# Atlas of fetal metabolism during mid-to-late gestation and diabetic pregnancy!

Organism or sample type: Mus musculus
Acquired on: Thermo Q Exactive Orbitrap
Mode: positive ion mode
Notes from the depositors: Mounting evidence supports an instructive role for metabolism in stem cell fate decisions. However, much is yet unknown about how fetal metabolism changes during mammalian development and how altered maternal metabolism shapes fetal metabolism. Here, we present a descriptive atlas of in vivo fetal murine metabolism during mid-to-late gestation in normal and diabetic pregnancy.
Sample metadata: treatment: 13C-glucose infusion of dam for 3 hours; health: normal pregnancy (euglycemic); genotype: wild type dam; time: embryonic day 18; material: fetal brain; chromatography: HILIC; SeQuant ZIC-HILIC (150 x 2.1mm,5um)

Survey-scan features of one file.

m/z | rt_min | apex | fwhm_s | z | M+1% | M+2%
274.9930 | 11.93 | 5.2e3 | 21 | - | - | -
144.9270 | 11.99 | 2.0e4 | 76 | - | - | -
168.9455 | 11.99 | 1.9e4 | 42 | - | - | -
347.1409 | 11.99 | 1.8e4 | 28 | - | - | -
201.9722 | 11.99 | 1.8e4 | 87 | - | - | -
162.9286 | 11.99 | 1.4e4 | 76 | - | - | -
291.0676 | 11.99 | 1.2e4 | 83 | - | - | -
487.2114 | 11.99 | 1.2e4 | 21 | - | - | -
290.0334 | 11.99 | 9.4e3 | 66 | - | - | -
325.1592 | 12.05 | 7.6e4 | 28 | 1 | 14 | -
164.9296 | 12.05 | 4.0e4 | 80 | - | - | -
220.9243 | 12.05 | 1.7e4 | 83 | - | - | -
242.9985 | 12.05 | 1.7e4 | 87 | - | - | -
354.0345 | 12.05 | 1.3e4 | 87 | - | - | -
160.1075 | 12.05 | 1.2e4 | 45 | - | - | -
405.1980 | 12.05 | 9.7e3 | 80 | - | - | -
277.0939 | 12.05 | 8.2e3 | 49 | - | - | -
184.8885 | 12.05 | 6.5e3 | 18 | - | - | -
239.9633 | 12.05 | 6.0e3 | 18 | - | - | -
193.0943 | 12.11 | 4.9e4 | 42 | - | - | -
128.9533 | 12.11 | 4.8e4 | 76 | - | - | -
122.0062 | 12.11 | 3.2e4 | 84 | - | - | -
261.1200 | 12.11 | 3.0e4 | 94 | - | - | -
209.0684 | 12.11 | 2.9e4 | 28 | - | - | -
120.9721 | 12.11 | 2.6e4 | 76 | - | - | -
186.9435 | 12.11 | 2.6e4 | 66 | - | - | -
275.0900 | 12.11 | 2.4e4 | 84 | - | - | -
256.0581 | 12.11 | 2.2e4 | 87 | - | - | -
223.9536 | 12.11 | 1.8e4 | 80 | - | - | -
163.0323 | 12.11 | 1.8e4 | 84 | - | - | -
203.1498 | 12.11 | 1.7e4 | 24 | - | - | -
203.9552 | 12.11 | 1.6e4 | 66 | - | - | -
274.0560 | 12.11 | 1.5e4 | 80 | - | - | -
202.9210 | 12.11 | 1.4e4 | 73 | - | - | -
197.0163 | 12.11 | 1.4e4 | 87 | - | - | -
162.9065 | 12.11 | 1.2e4 | 28 | - | - | -
222.9201 | 12.11 | 1.1e4 | 70 | - | - | -
239.9315 | 12.11 | 1.1e4 | 80 | - | - | -
216.0658 | 12.11 | 1.0e4 | 93 | - | - | -
193.0013 | 12.11 | 1.0e4 | 108 | - | - | -
212.0328 | 12.11 | 9.8e3 | 63 | - | - | -
221.0165 | 12.11 | 9.3e3 | 70 | - | - | -
203.0521 | 12.11 | 8.7e3 | 49 | - | - | -
165.0701 | 12.11 | 8.7e3 | 84 | - | - | -
136.9494 | 12.11 | 8.3e3 | 28 | - | - | -
180.9035 | 12.11 | 8.1e3 | 49 | - | - | -
202.0680 | 12.11 | 8.0e3 | 18 | - | - | -
166.9744 | 12.11 | 7.9e3 | 32 | - | - | -
226.9356 | 12.11 | 7.6e3 | 49 | - | - | -
172.1691 | 12.11 | 6.0e3 | 18 | - | - | -
297.9593 | 12.16 | 8.1e3 | 63 | - | - | -
338.3405 | 12.16 | 5.7e3 | 21 | - | - | -
212.1297 | 12.22 | 6.7e4 | 17 | - | - | -
250.0500 | 12.28 | 1.2e5 | 97 | - | - | -
209.0742 | 12.28 | 6.4e4 | 17 | - | - | -
231.0685 | 12.28 | 3.9e4 | 14 | - | - | -
399.1431 | 12.28 | 3.4e4 | 103 | - | - | -
289.0524 | 12.28 | 3.3e4 | 14 | - | - | -
249.0664 | 12.28 | 2.6e4 | 14 | - | - | -
266.0778 | 12.28 | 2.2e4 | 20 | - | - | -
147.1680 | 12.28 | 8.4e3 | 35 | - | - | -
315.1991 | 12.34 | 9.1e4 | 13 | - | - | -
84.0809 | 12.34 | 8.3e4 | 13 | - | - | -
337.1808 | 12.34 | 7.2e4 | 13 | - | - | -
315.1866 | 12.34 | 6.9e4 | 16 | - | - | -
212.1742 | 12.34 | 6.8e4 | 46 | - | - | -
251.1341 | 12.34 | 6.3e4 | 20 | - | - | -
185.0681 | 12.34 | 6.2e4 | 13 | - | - | -
210.1079 | 12.34 | 5.3e4 | 20 | - | - | -
267.1119 | 12.34 | 4.1e4 | 20 | - | - | -
337.1685 | 12.34 | 3.7e4 | 13 | - | - | -
423.1815 | 12.34 | 3.6e4 | 20 | - | - | -
226.0854 | 12.34 | 3.6e4 | 16 | - | - | -
267.0706 | 12.34 | 3.0e4 | 17 | - | - | -
331.1640 | 12.34 | 3.0e4 | 13 | - | - | -
413.1631 | 12.34 | 3.0e4 | 13 | - | - | -
207.0913 | 12.34 | 2.2e4 | 23 | - | - | -
267.0581 | 12.34 | 2.0e4 | 14 | - | - | -
285.0682 | 12.34 | 1.2e4 | 13 | - | - | -
154.0858 | 12.34 | 1.1e4 | 92 | - | - | -
252.0480 | 12.34 | 8.9e3 | 59 | - | - | -
208.1904 | 12.34 | 8.7e3 | 131 | - | - | -
147.1237 | 12.39 | 9.2e4 | 20 | - | - | -
147.1044 | 12.39 | 8.2e4 | 27 | - | - | -
512.1462 | 12.39 | 5.3e4 | 33 | - | - | -
147.0964 | 12.39 | 5.0e4 | 20 | - | - | -
317.2172 | 12.39 | 4.5e4 | 16 | - | - | -
147.1348 | 12.39 | 4.5e4 | 27 | - | - | -
340.1884 | 12.39 | 4.2e4 | 23 | - | - | -
260.1709 | 12.39 | 4.0e4 | 23 | - | - | -
147.0863 | 12.39 | 4.0e4 | 13 | - | - | -
147.1285 | 12.39 | 3.8e4 | 30 | - | - | -
212.1364 | 12.39 | 3.7e4 | 63 | - | - | -
306.0807 | 12.39 | 2.5e4 | 23 | - | - | -
212.0493 | 12.39 | 1.7e4 | 20 | - | - | -
167.1062 | 12.39 | 1.3e4 | 144 | - | - | -
300.2008 | 12.39 | 9.9e3 | 134 | - | - | -
202.1434 | 12.39 | 8.3e3 | 131 | - | - | -
490.1637 | 12.44 | 1.6e5 | 26 | 1 | 22 | -
129.1020 | 12.44 | 8.4e4 | 27 | - | - | -
212.1773 | 12.44 | 7.0e4 | 33 | - | - | -
212.0148 | 12.44 | 5.1e4 | 13 | - | - | -
212.1156 | 12.44 | 4.9e4 | 33 | - | - | -
212.0709 | 12.44 | 4.1e4 | 30 | - | - | -
710.2183 | 12.44 | 2.9e4 | 33 | - | - | -
385.2431 | 12.44 | 2.7e4 | 30 | - | - | -
957.3313 | 12.44 | 2.0e4 | 16 | - | - | -
636.2543 | 12.44 | 2.0e4 | 20 | - | - | -
112.0757 | 12.44 | 2.0e4 | 50 | - | - | -
74.0235 | 12.44 | 1.5e4 | 43 | - | - | -
274.1750 | 12.44 | 1.3e4 | 51 | - | - | -
201.1118 | 12.44 | 1.2e4 | 148 | - | - | -
200.1639 | 12.44 | 1.2e4 | 489 | - | - | -
225.0894 | 12.44 | 1.0e4 | 27 | - | - | -
253.1791 | 12.44 | 9.2e3 | 206 | - | - | -
188.0913 | 12.44 | 8.7e3 | 425 | - | - | -
191.1020 | 12.50 | 1.8e5 | 27 | 1 | 6 | -
84.0811 | 12.50 | 1.3e5 | 20 | - | - | -
147.0940 | 12.50 | 1.3e5 | 20 | - | - | -
147.1612 | 12.50 | 1.2e5 | 23 | 1 | 11 | -
212.1275 | 12.50 | 1.1e5 | 40 | - | - | -
152.0468 | 12.50 | 1.0e5 | 929 | - | - | -
147.1206 | 12.50 | 7.6e4 | 23 | - | - | -
147.1028 | 12.50 | 4.5e4 | 23 | - | - | -
322.2305 | 12.50 | 3.5e4 | 20 | - | - | -
621.3165 | 12.50 | 3.4e4 | 23 | - | - | -
506.1276 | 12.50 | 3.4e4 | 30 | - | - | -
322.1010 | 12.50 | 3.2e4 | 20 | - | - | -
321.9261 | 12.50 | 3.2e4 | 17 | - | - | -
204.1337 | 12.50 | 3.1e4 | 23 | - | - | -
492.1387 | 12.50 | 2.7e4 | 26 | - | - | -
935.3525 | 12.50 | 2.5e4 | 13 | - | - | -
439.2093 | 12.50 | 1.6e4 | 30 | - | - | -
348.0709 | 12.50 | 1.6e4 | 26 | - | - | -
200.1276 | 12.50 | 1.3e4 | 141 | - | - | -
909.2042 | 12.50 | 1.3e4 | 20 | - | - | -
130.1023 | 12.50 | 1.2e4 | 16 | - | - | -
274.2728 | 12.50 | 1.1e4 | 48 | - | - | -
174.1272 | 12.50 | 1.1e4 | 100 | - | - | -
218.1015 | 12.50 | 9.2e3 | 44 | - | - | -
299.2569 | 12.50 | 8.8e3 | 231 | - | - | -
113.0597 | 12.50 | 8.8e3 | 96 | - | - | -
276.0703 | 12.55 | 1.6e5 | 23 | 1 | 14 | -
147.0642 | 12.55 | 1.6e5 | 30 | - | - | -
194.0442 | 12.55 | 1.2e5 | 23 | - | - | -
286.0547 | 12.55 | 1.1e5 | 20 | - | - | -
986.1936 | 12.55 | 1.0e5 | 17 | 1 | 41 | -
258.0599 | 12.55 | 9.2e4 | 20 | - | - | -
353.1176 | 12.55 | 8.9e4 | 17 | - | - | -
212.0547 | 12.55 | 8.1e4 | 26 | - | - | -
679.2679 | 12.55 | 7.4e4 | 20 | 1 | 28 | -
533.1626 | 12.55 | 6.6e4 | 23 | 1 | 31 | -
326.0890 | 12.55 | 6.0e4 | 20 | 1 | 35 | -
147.0887 | 12.55 | 5.2e4 | 30 | - | - | -
811.2241 | 12.55 | 4.7e4 | 20 | 1 | 52 | -
981.2401 | 12.55 | 4.7e4 | 14 | - | - | -
130.0493 | 12.55 | 4.2e4 | 30 | - | - | -
401.0488 | 12.55 | 3.9e4 | 30 | - | - | -
643.1436 | 12.55 | 3.9e4 | 17 | - | - | -
367.1333 | 12.55 | 3.3e4 | 23 | - | - | -
80.5181 | 12.55 | 3.2e4 | 17 | - | - | -
380.1900 | 12.55 | 3.0e4 | 136 | - | - | -
253.1656 | 12.55 | 2.7e4 | 20 | - | - | -
546.1575 | 12.55 | 2.6e4 | 20 | - | - | -
235.1167 | 12.55 | 2.6e4 | 593 | - | - | -
240.0494 | 12.55 | 2.3e4 | 23 | - | - | -
176.0336 | 12.55 | 2.0e4 | 17 | - | - | -
813.2090 | 12.55 | 1.9e4 | 17 | - | - | -
84.0438 | 12.55 | 1.5e4 | 17 | - | - | -
128.0704 | 12.55 | 1.5e4 | 94 | - | - | -
111.0066 | 12.55 | 1.5e4 | 17 | - | - | -
177.0542 | 12.55 | 1.3e4 | 177 | - | - | -
621.0658 | 12.55 | 1.3e4 | 36 | - | - | -
216.6309 | 12.55 | 1.2e4 | 20 | - | - | -
279.1004 | 12.55 | 1.2e4 | 47 | - | - | -
225.1225 | 12.55 | 1.2e4 | 37 | - | - | -
492.1806 | 12.61 | 1.7e5 | 17 | 1 | 21 | -
212.1052 | 12.61 | 1.2e5 | 50 | - | - | -
160.0751 | 12.61 | 9.1e4 | 36 | - | - | -
177.1017 | 12.61 | 8.8e4 | 40 | - | - | -
212.0626 | 12.61 | 8.2e4 | 27 | - | - | -
251.1591 | 12.61 | 7.9e4 | 23 | - | - | -
174.1232 | 12.61 | 7.7e4 | 23 | - | - | -
681.0983 | 12.61 | 7.4e4 | 20 | 1 | 27 | -
73.9024 | 12.61 | 5.8e4 | 17 | - | - | -
276.1947 | 12.61 | 5.4e4 | 575 | - | - | -
571.1185 | 12.61 | 4.4e4 | 20 | - | - | -
212.1111 | 12.61 | 3.8e4 | 50 | - | - | -
322.0921 | 12.61 | 3.7e4 | 26 | - | - | -
876.2116 | 12.61 | 3.1e4 | 20 | - | - | -
567.2487 | 12.61 | 2.7e4 | 17 | - | - | -
490.1489 | 12.61 | 2.4e4 | 33 | 1 | 43 | -
212.1234 | 12.61 | 1.9e4 | 33 | - | - | -
166.0492 | 12.61 | 1.5e4 | 37 | - | - | -
833.2071 | 12.61 | 1.5e4 | 23 | - | - | -
139.0498 | 12.61 | 1.5e4 | 503 | - | - | -
262.0495 | 12.61 | 1.5e4 | 23 | - | - | -
146.9698 | 12.61 | 1.3e4 | 27 | - | - | -
463.0937 | 12.61 | 1.2e4 | 20 | - | - | -
147.0801 | 12.61 | 1.2e4 | 26 | - | - | -
330.2013 | 12.61 | 1.2e4 | 67 | - | - | -
242.1570 | 12.61 | 1.0e4 | 507 | - | - | -
201.1590 | 12.61 | 9.0e3 | 175 | - | - | -
212.0115 | 12.67 | 9.5e4 | 60 | - | - | -
687.1090 | 12.67 | 7.6e4 | 26 | 1 | 25 | -
385.0713 | 12.67 | 7.3e4 | 30 | 1 | 27 | -
257.1791 | 12.67 | 4.1e4 | 26 | - | - | -
229.1537 | 12.67 | 4.0e4 | 33 | - | - | -
252.1627 | 12.67 | 2.4e4 | 23 | - | - | -
282.2205 | 12.67 | 1.2e4 | 225 | - | - | -
254.1690 | 12.67 | 1.1e4 | 13 | - | - | -
89.0712 | 12.67 | 1.0e4 | 366 | - | - | -
382.1993 | 12.73 | 3.2e4 | 36 | - | - | -
247.1775 | 12.73 | 3.0e4 | 20 | - | - | -
354.2835 | 12.73 | 8.0e3 | 130 | - | - | -
229.1987 | 12.73 | 7.9e3 | 277 | - | - | -
366.0392 | 12.78 | 1.1e5 | 27 | 1 | 13 | -
212.0591 | 12.78 | 9.4e4 | 50 | - | - | -
407.0532 | 12.78 | 3.0e4 | 27 | - | - | -
388.0210 | 12.78 | 2.6e4 | 30 | - | - | -
157.1695 | 12.78 | 2.3e4 | 70 | - | - | -
212.3402 | 12.78 | 1.1e4 | 23 | - | - | -
185.0681 | 12.78 | 1.0e4 | 26 | - | - | -
112.0506 | 12.78 | 9.2e3 | 134 | - | - | -
110.0713 | 12.78 | 8.7e3 | 26 | - | - | -
200.1830 | 12.78 | 7.7e3 | 362 | - | - | -
423.0304 | 12.83 | 1.8e4 | 20 | - | - | -
382.0134 | 12.83 | 1.7e4 | 13 | - | - | -
249.0663 | 12.83 | 1.7e4 | 26 | - | - | -
290.2678 | 12.83 | 1.6e4 | 350 | - | - | -
238.1791 | 12.83 | 1.3e4 | 376 | - | - | -
442.0215 | 12.83 | 1.3e4 | 17 | - | - | -
300.1936 | 12.83 | 1.1e4 | 50 | - | - | -
536.1627 | 12.83 | 6.9e3 | 50 | - | - | -
175.1425 | 12.89 | 1.2e5 | 23 | 1 | 9 | -
191.0761 | 12.89 | 8.9e4 | 30 | - | - | -
231.0685 | 12.89 | 2.3e4 | 20 | - | - | -
464.0164 | 12.89 | 1.7e4 | 17 | - | - | -
164.0912 | 12.89 | 1.0e4 | 370 | - | - | -
187.1072 | 12.89 | 9.1e3 | 207 | - | - | -
225.0512 | 12.89 | 9.1e3 | 13 | - | - | -
180.0860 | 12.89 | 8.8e3 | 294 | - | - | -
115.0946 | 12.89 | 8.6e3 | 16 | - | - | -
115.0866 | 12.89 | 6.6e3 | 36 | - | - | -
175.0566 | 12.94 | 1.9e5 | 10 | 1 | 8 | -
175.1105 | 12.94 | 1.8e5 | 26 | - | - | -
175.1287 | 12.94 | 5.9e4 | 33 | - | - | -
175.1380 | 12.94 | 3.2e4 | 33 | - | - | -
178.9856 | 12.94 | 1.2e4 | 345 | - | - | -
164.0080 | 12.94 | 1.2e4 | 135 | - | - | -
262.1427 | 12.94 | 1.1e4 | 205 | - | - | -
196.1173 | 12.94 | 1.1e4 | 99 | - | - | -
219.0465 | 12.94 | 9.4e3 | 71 | - | - | -
142.1223 | 12.94 | 8.3e3 | 362 | - | - | -
87.0787 | 12.94 | 7.7e3 | 20 | - | - | -
198.0967 | 12.94 | 6.8e3 | 30 | - | - | -
158.0920 | 13.00 | 1.2e5 | 33 | 1 | 8 | -
178.1284 | 13.00 | 1.2e5 | 30 | 1 | 20 | -
257.1522 | 13.00 | 4.0e4 | 26 | - | - | -
295.0767 | 13.00 | 3.6e4 | 23 | - | - | -
166.0639 | 13.00 | 3.1e4 | 445 | - | - | -
317.0586 | 13.00 | 1.9e4 | 23 | - | - | -
160.1075 | 13.00 | 1.1e4 | 78 | - | - | -
171.1086 | 13.00 | 8.6e3 | 16 | - | - | -
158.9215 | 13.00 | 8.6e3 | 205 | - | - | -
189.1477 | 13.00 | 7.9e3 | 57 | - | - | -
211.1688 | 13.00 | 7.0e3 | 260 | - | - | -
104.0426 | 13.00 | 6.6e3 | 20 | - | - | -
175.1264 | 13.05 | 1.6e5 | 26 | - | - | -
175.0577 | 13.05 | 1.5e5 | 20 | 1 | 10 | -
219.0821 | 13.05 | 1.1e5 | 26 | 1 | 10 | -
238.1139 | 13.05 | 6.0e4 | 23 | - | - | -
219.1079 | 13.05 | 5.1e4 | 26 | - | - | -
349.2292 | 13.05 | 4.7e4 | 17 | - | - | -
237.0804 | 13.05 | 4.1e4 | 23 | - | - | -
70.0650 | 13.05 | 3.9e4 | 20 | - | - | -
254.0915 | 13.05 | 2.8e4 | 23 | - | - | -
371.2109 | 13.05 | 2.5e4 | 16 | - | - | -
213.0742 | 13.05 | 2.2e4 | 23 | - | - | -
130.0973 | 13.05 | 2.2e4 | 26 | - | - | -
259.0744 | 13.05 | 1.8e4 | 20 | - | - | -
253.0954 | 13.05 | 1.4e4 | 26 | - | - | -
179.0900 | 13.05 | 1.3e4 | 30 | - | - | -
235.0559 | 13.05 | 1.3e4 | 13 | - | - | -
157.1080 | 13.05 | 1.2e4 | 36 | - | - | -
187.0958 | 13.05 | 9.6e3 | 359 | - | - | -
370.2321 | 13.05 | 8.9e3 | 325 | - | - | -
128.1067 | 13.05 | 8.5e3 | 601 | - | - | -
220.1320 | 13.05 | 6.0e3 | 44 | - | - | -
274.2728 | 13.05 | 5.7e3 | 69 | - | - | -
123.0402 | 13.11 | 1.3e5 | 511 | 1 | 12 | 14
175.1451 | 13.11 | 1.2e5 | 26 | 1 | 9 | -
175.1249 | 13.11 | 1.0e5 | 33 | - | - | -
175.1788 | 13.11 | 9.3e4 | 26 | - | - | -
175.1498 | 13.11 | 5.2e4 | 26 | - | - | -
175.0854 | 13.11 | 3.4e4 | 23 | - | - | -
175.0982 | 13.11 | 3.0e4 | 23 | - | - | -
408.1869 | 13.11 | 1.5e4 | 16 | - | - | -
182.1170 | 13.11 | 9.3e3 | 20 | - | - | -
240.1116 | 13.11 | 8.5e3 | 20 | - | - | -
180.1013 | 13.11 | 8.4e3 | 277 | - | - | -
206.1386 | 13.11 | 7.3e3 | 178 | - | - | -
140.0208 | 13.11 | 6.9e3 | 298 | - | - | -
201.1231 | 13.11 | 6.7e3 | 23 | - | - | -
146.1647 | 13.16 | 1.1e5 | 510 | 1 | 9 | -
255.0967 | 13.16 | 7.5e4 | 33 | 1 | 13 | -
218.9835 | 13.16 | 2.1e4 | 212 | - | - | -
212.0501 | 13.16 | 1.8e4 | 33 | - | - | -
277.0722 | 13.16 | 1.5e4 | 23 | - | - | -
284.1957 | 13.16 | 1.3e4 | 50 | - | - | -
134.0806 | 13.16 | 1.0e4 | 305 | - | - | -
384.2195 | 13.16 | 8.2e3 | 156 | - | - | -
317.0461 | 13.16 | 8.0e3 | 23 | - | - | -
216.1226 | 13.16 | 7.8e3 | 336 | - | - | -
271.2257 | 13.16 | 7.5e3 | 346 | - | - | -
127.0865 | 13.16 | 6.2e3 | 30 | - | - | -
336.9138 | 13.21 | 1.0e4 | 17 | - | - | -
186.9113 | 13.21 | 8.0e3 | 191 | - | - | -
166.0494 | 13.21 | 6.4e3 | 41 | - | - | -
170.0922 | 13.21 | 6.4e3 | 66 | - | - | -
204.0859 | 13.21 | 6.2e3 | 33 | - | - | -
165.0670 | 13.27 | 2.5e4 | 418 | - | - | -
163.0324 | 13.27 | 2.5e4 | 308 | - | - | -
340.0276 | 13.27 | 9.3e3 | 295 | - | - | -
154.0858 | 13.27 | 6.7e3 | 292 | - | - | -
204.1591 | 13.27 | 6.3e3 | 16 | - | - | -
124.0435 | 13.27 | 5.8e3 | 62 | - | - | -
161.0917 | 13.27 | 5.5e3 | 52 | - | - | -
149.0827 | 13.33 | 7.9e3 | 55 | - | - | -
213.1230 | 13.33 | 7.6e3 | 27 | - | - | -
262.9060 | 13.33 | 7.0e3 | 35 | - | - | -
288.2522 | 13.33 | 6.0e3 | 52 | - | - | -
208.1541 | 13.33 | 6.0e3 | 37 | - | - | -
314.1783 | 13.33 | 5.3e3 | 42 | - | - | -
275.0899 | 13.39 | 3.1e4 | 274 | - | - | -
220.9245 | 13.39 | 1.4e4 | 201 | - | - | -
222.9202 | 13.39 | 1.3e4 | 295 | - | - | -
239.9315 | 13.39 | 9.8e3 | 288 | - | - | -
280.2622 | 13.39 | 8.6e3 | 253 | - | - | -
244.0326 | 13.39 | 7.4e3 | 135 | - | - | -
279.0922 | 13.39 | 7.1e3 | 299 | - | - | -
92.0709 | 13.39 | 7.0e3 | 223 | - | - | -
260.0096 | 13.39 | 6.8e3 | 185 | - | - | -
252.1624 | 13.44 | 2.0e4 | 28 | - | - | -
354.0344 | 13.44 | 1.4e4 | 188 | - | - | -
299.3044 | 13.44 | 8.5e3 | 48 | - | - | -
141.0654 | 13.44 | 7.7e3 | 104 | - | - | -
240.9243 | 13.44 | 6.9e3 | 21 | - | - | -
316.1604 | 13.44 | 6.7e3 | 28 | - | - | -
415.2094 | 13.44 | 6.7e3 | 24 | - | - | -
340.0400 | 13.44 | 6.4e3 | 69 | - | - | -
139.0749 | 13.44 | 6.3e3 | 48 | - | - | -
164.1359 | 13.44 | 5.6e3 | 31 | - | - | -
212.0588 | 13.50 | 4.6e4 | 24 | - | - | -
212.1262 | 13.50 | 4.5e4 | 52 | - | - | -
473.1001 | 13.50 | 3.5e4 | 21 | 1 | 23 | -
217.9493 | 13.50 | 1.8e4 | 257 | - | - | -
201.9723 | 13.50 | 1.7e4 | 247 | - | - | -
189.1226 | 13.50 | 1.0e4 | 52 | - | - | -
165.0701 | 13.50 | 8.9e3 | 305 | - | - | -
124.0037 | 13.50 | 6.8e3 | 288 | - | - | -
110.0713 | 13.50 | 5.8e3 | 88 | - | - | -
451.1177 | 13.56 | 7.2e4 | 21 | 1 | 31 | 24
142.9477 | 13.56 | 6.9e4 | 305 | - | - | -
400.2218 | 13.56 | 1.8e4 | 24 | - | - | -
189.1270 | 13.56 | 1.6e4 | 17 | - | - | -
189.1611 | 13.56 | 1.1e4 | 21 | - | - | -
193.0012 | 13.56 | 1.0e4 | 270 | - | - | -
332.0526 | 13.56 | 9.0e3 | 198 | - | - | -
233.0979 | 13.56 | 7.7e3 | 14 | - | - | -
495.0818 | 13.56 | 6.4e3 | 14 | - | - | -
216.1589 | 13.56 | 6.3e3 | 295 | - | - | -
195.9735 | 13.56 | 6.1e3 | 234 | - | - | -
157.0797 | 13.56 | 5.5e3 | 38 | - | - | -
200.9674 | 13.56 | 5.2e3 | 24 | - | - | -
137.9799 | 13.56 | 4.9e3 | 59 | - | - | -
100.0245 | 13.56 | 4.8e3 | 42 | - | - | -
190.1312 | 13.61 | 3.6e4 | 21 | - | - | -
203.0060 | 13.61 | 3.5e4 | 215 | - | - | -
211.1161 | 13.61 | 2.5e4 | 28 | - | - | -
223.9536 | 13.61 | 2.1e4 | 278 | - | - | -
144.1127 | 13.61 | 1.9e4 | 28 | - | - | -
242.9985 | 13.61 | 1.5e4 | 219 | - | - | -
232.1171 | 13.61 | 6.7e3 | 161 | - | - | -
354.0222 | 13.61 | 6.6e3 | 62 | - | - | -
205.1178 | 13.61 | 5.3e3 | 31 | - | - | -
392.2858 | 13.61 | 5.1e3 | 60 | - | - | -
230.1742 | 13.61 | 4.9e3 | 35 | - | - | -
184.1328 | 13.67 | 7.2e3 | 282 | - | - | -
200.2005 | 13.67 | 6.4e3 | 56 | - | - | -
104.0590 | 13.67 | 5.1e3 | 77 | - | - | -
112.0757 | 13.73 | 5.7e3 | 81 | - | - | -
212.1211 | 13.85 | 1.2e4 | 28 | - | - | -
245.1487 | 13.85 | 6.0e3 | 63 | - | - | -
201.1230 | 13.85 | 5.5e3 | 42 | - | - | -
106.9716 | 13.85 | 5.3e3 | 39 | - | - | -
262.8872 | 13.91 | 8.8e4 | 28 | - | - | -
274.9582 | 13.91 | 8.6e4 | 28 | - | - | -
279.9137 | 13.91 | 4.9e4 | 28 | - | - | -
284.8690 | 13.91 | 4.7e4 | 28 | - | - | -
